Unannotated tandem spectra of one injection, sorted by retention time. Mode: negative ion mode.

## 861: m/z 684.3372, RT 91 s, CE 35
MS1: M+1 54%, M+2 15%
strong (>30%): 112.9848
medium (5-30%): 520.3505 422.8233 198.7704 90.1104

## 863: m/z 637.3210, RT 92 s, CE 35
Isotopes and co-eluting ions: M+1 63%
strong (>30%): 112.9850
medium (5-30%): 346.2980 188.7870 175.1486 170.1562 150.0705

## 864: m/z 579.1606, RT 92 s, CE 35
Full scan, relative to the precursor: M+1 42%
strong (>30%): 112.9850
medium (5-30%): 427.3781 312.2987 107.0380 80.9773 80.9068

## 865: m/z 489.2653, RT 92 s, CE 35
strong (>30%): 112.9850
medium (5-30%): 173.4065 68.9952
weak (<5%): 459.2818 106.3566

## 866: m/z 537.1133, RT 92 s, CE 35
strong (>30%): 480.6544 438.6553 398.3424 352.4044 277.9337 207.9283 187.1921 168.0879 112.9849
medium (5-30%): 196.9238 81.0073

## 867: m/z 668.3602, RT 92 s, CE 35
strong (>30%): 477.1771 374.8856 186.9253 147.1721 112.9849 88.9952
medium (5-30%): 452.4326 178.9720 79.9602

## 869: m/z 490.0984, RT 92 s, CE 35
strong (>30%): 112.9849 68.9952
medium (5-30%): 448.0820 271.9231 271.2420 195.1507 113.9884

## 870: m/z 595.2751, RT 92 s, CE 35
strong (>30%): 112.9849
medium (5-30%): 217.8358 132.1432 125.0028 98.9906

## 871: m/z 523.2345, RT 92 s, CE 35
strong (>30%): 391.2534 286.2033 193.0540 136.9074 131.9666 117.0032 112.9850 85.9545

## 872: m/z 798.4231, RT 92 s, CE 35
strong (>30%): 637.0335 322.9308 236.2926 197.2128 112.9850

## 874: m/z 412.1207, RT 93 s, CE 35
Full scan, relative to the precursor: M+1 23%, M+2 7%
strong (>30%): 112.9849 68.9952
weak (<5%): 298.1021

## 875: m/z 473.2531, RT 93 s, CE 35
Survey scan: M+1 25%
strong (>30%): 112.9849 68.9952
weak (<5%): 442.1579 432.8951 389.3320 151.9821 133.0889 131.9593 100.9155

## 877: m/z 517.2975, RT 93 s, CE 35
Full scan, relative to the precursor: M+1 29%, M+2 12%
strong (>30%): 112.9849
medium (5-30%): 370.1810 128.1655 113.9883 97.9861 89.9821

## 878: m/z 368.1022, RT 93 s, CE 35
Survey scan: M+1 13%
strong (>30%): 195.0554 160.0395
medium (5-30%): 324.0909 172.0398 112.9846
weak (<5%): 224.0760 213.1237 75.9232 62.9372

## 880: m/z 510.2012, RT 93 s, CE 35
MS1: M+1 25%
strong (>30%): 314.1380 195.0553 160.0396
medium (5-30%): 510.2021 422.9738 355.3393 255.2223 247.8115 142.1684 131.8838 73.9407

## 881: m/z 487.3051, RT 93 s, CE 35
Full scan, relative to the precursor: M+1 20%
strong (>30%): 112.9849
medium (5-30%): 465.4305 293.8855 277.7184 274.2134 160.8093 85.1018 78.8917 75.0779 68.9952

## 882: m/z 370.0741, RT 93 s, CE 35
strong (>30%): 112.9849 68.9952
medium (5-30%): 352.1497 213.1237
weak (<5%): 341.1252 269.1406 169.1339 141.8958 141.8373

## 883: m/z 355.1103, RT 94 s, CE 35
strong (>30%): 112.9850 68.9952
medium (5-30%): 241.0820
weak (<5%): 284.0155 279.1177 264.7267 241.1175 241.0695 198.1243 180.1129 103.9169 78.9258 64.0645

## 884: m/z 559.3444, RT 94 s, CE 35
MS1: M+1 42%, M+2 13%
strong (>30%): 112.9850
medium (5-30%): 445.1635 414.8340 342.9384 300.2677 121.8320 118.1416 113.9887

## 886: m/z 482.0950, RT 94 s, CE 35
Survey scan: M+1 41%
strong (>30%): 368.1026 195.0555 160.0396
medium (5-30%): 415.3583 333.1513 172.0397 162.1011 115.0832 112.9850 68.9954
weak (<5%): 103.0807 96.0079

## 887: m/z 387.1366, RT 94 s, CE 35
strong (>30%): 112.9848 68.9951
medium (5-30%): 293.7072 273.1458 254.9839 206.8364 192.9884 142.9918 121.8813

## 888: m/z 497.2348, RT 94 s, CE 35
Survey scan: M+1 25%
strong (>30%): 497.2336 453.2085 185.0926 112.9851
medium (5-30%): 460.3893 455.5078 439.4391 246.1254

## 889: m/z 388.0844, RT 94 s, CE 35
strong (>30%): 112.9850 68.9952
medium (5-30%): 205.0747 173.9944

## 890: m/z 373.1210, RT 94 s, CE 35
strong (>30%): 112.9849 68.9952
medium (5-30%): 356.0295 345.2135 259.1286 259.0714 193.8140 188.0912

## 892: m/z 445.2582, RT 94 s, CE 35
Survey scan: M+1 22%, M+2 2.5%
strong (>30%): 112.9850 68.9952

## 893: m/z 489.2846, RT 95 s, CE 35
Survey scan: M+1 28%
strong (>30%): 112.9850
medium (5-30%): 68.9952
weak (<5%): 369.7599 216.8606

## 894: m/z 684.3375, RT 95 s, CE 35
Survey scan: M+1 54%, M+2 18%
strong (>30%): 112.9848
medium (5-30%): 475.3004 378.8379 293.8940 264.9950 90.0164

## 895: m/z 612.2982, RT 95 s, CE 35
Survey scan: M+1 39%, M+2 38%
strong (>30%): 112.9850
medium (5-30%): 488.5480 398.2011 227.8248 166.1502 99.0357

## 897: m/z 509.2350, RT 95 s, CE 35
strong (>30%): 509.2327 189.7915 153.9581 122.1539 112.9849 103.0093 72.9813

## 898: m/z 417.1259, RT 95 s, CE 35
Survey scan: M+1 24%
strong (>30%): 303.1336
medium (5-30%): 285.1230 256.1330 189.0295 174.0426 112.9849 68.9952
weak (<5%): 303.1042 286.1301 201.0295 159.0316 146.0241

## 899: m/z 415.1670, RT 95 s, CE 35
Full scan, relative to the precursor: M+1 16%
strong (>30%): 112.9850 68.9952
medium (5-30%): 314.1861 301.1754 301.1181 300.1339 255.0775 173.8679 114.0554
weak (<5%): 156.9577 136.8206 108.1090

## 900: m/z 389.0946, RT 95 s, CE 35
strong (>30%): 275.1024 257.0920 112.9850 68.9952
medium (5-30%): 343.8401 326.2032 275.0666 228.1022 170.0847 117.1003 70.9155

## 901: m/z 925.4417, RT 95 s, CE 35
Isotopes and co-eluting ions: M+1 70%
strong (>30%): 925.4432
medium (5-30%): 373.1721 360.7040 139.9180 120.8856 108.8898

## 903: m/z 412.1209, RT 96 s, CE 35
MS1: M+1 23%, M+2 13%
strong (>30%): 112.9849 68.9952
medium (5-30%): 368.9748 168.9885 113.9882
weak (<5%): 218.9843 213.2538 111.0425

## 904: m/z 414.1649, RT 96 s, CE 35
strong (>30%): 112.9850 68.9952
medium (5-30%): 414.1646 371.3558 361.0100 278.7596 255.1127 207.8725 131.0242 115.0707 114.0553

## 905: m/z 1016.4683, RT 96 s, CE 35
strong (>30%): 970.4705 702.2521 408.1229 391.0498 291.9195 143.1871 137.8439 113.0475 107.0033

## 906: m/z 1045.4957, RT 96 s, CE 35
strong (>30%): 625.4290 589.9618 546.8735 420.8710 366.1771 338.9872 330.8264 317.1041 313.9833 259.9516 183.2313 153.9532 141.9127 139.8497 127.9290 121.0663 108.8682 103.0861

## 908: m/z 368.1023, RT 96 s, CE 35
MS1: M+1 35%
strong (>30%): 195.0556 160.0397
medium (5-30%): 324.0920 172.0397
weak (<5%): 368.1037 296.0962 112.9853 68.9953

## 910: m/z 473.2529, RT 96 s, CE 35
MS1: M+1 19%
strong (>30%): 112.9849 68.9952
weak (<5%): 391.7455 156.1941 123.0169

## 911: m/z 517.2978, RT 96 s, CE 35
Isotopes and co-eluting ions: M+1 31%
strong (>30%): 112.9850
medium (5-30%): 486.2003 388.1498 383.4654 323.2015 224.0673 199.8407 198.1924 190.1802 175.9018 149.0309 91.9986

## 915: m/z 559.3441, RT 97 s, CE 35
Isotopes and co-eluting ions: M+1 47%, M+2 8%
strong (>30%): 112.9850
medium (5-30%): 524.2839 524.2450
weak (<5%): 495.1133 325.3659 198.1042 193.9298 173.0707 113.9885 83.8814 82.9406 74.8896

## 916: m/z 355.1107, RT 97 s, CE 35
strong (>30%): 112.9850 68.9952
medium (5-30%): 272.8117 241.1193 88.8959

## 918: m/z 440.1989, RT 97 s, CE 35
strong (>30%): 112.9850 68.9952
weak (<5%): 400.2013 300.7321 292.8409 188.9251 160.0401 102.9604 97.0775 70.9815

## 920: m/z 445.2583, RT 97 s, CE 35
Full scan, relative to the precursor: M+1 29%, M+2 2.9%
strong (>30%): 112.9849 68.9952

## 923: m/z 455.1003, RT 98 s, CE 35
strong (>30%): 112.9850
medium (5-30%): 424.7866 409.2432 409.2165 391.2329 354.2152 123.8734 85.8818 68.9953
weak (<5%): 83.0319

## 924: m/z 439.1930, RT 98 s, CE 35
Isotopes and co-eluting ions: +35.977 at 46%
strong (>30%): 112.9849
medium (5-30%): 439.1989 371.2180 348.7431 270.2440 224.2471 184.0905 176.2021 143.1185 136.0343 96.9594 68.9952

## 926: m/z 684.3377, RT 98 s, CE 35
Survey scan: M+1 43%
strong (>30%): 112.9848
medium (5-30%): 625.4578 588.2471 270.9243 266.7725 253.2416 215.2430 107.0449 102.9044

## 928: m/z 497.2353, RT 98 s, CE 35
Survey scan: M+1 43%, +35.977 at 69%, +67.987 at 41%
strong (>30%): 497.2337 453.2087 451.2294 112.9849
medium (5-30%): 464.2710 439.7612 407.2046 237.0558 185.0922 165.0675 163.0362 105.0662

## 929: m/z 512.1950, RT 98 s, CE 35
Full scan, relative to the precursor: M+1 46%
strong (>30%): 112.9849
medium (5-30%): 466.2425 354.3200 319.8298 135.1425 103.9008 70.0809

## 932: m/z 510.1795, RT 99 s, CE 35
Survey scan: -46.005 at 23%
strong (>30%): 112.9850
medium (5-30%): 464.2274 396.1868 195.0553 160.0396 123.0050
weak (<5%): 368.1926 300.7400 202.9603 175.8483

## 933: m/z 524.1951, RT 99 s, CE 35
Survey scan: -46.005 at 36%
strong (>30%): 112.9849
medium (5-30%): 478.2399 160.0401 141.0165
weak (<5%): 467.4279 448.7293 234.8132 221.0560

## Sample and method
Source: Homo sapiens
Mass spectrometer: Obitrap ID-X Tribrid
Clinical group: deceased body donor
Method: HILIC, negative ESI, metabolomics
Decomposition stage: Skeletonised
Time: 790 days post-mortem
Material: tibial bone
Title: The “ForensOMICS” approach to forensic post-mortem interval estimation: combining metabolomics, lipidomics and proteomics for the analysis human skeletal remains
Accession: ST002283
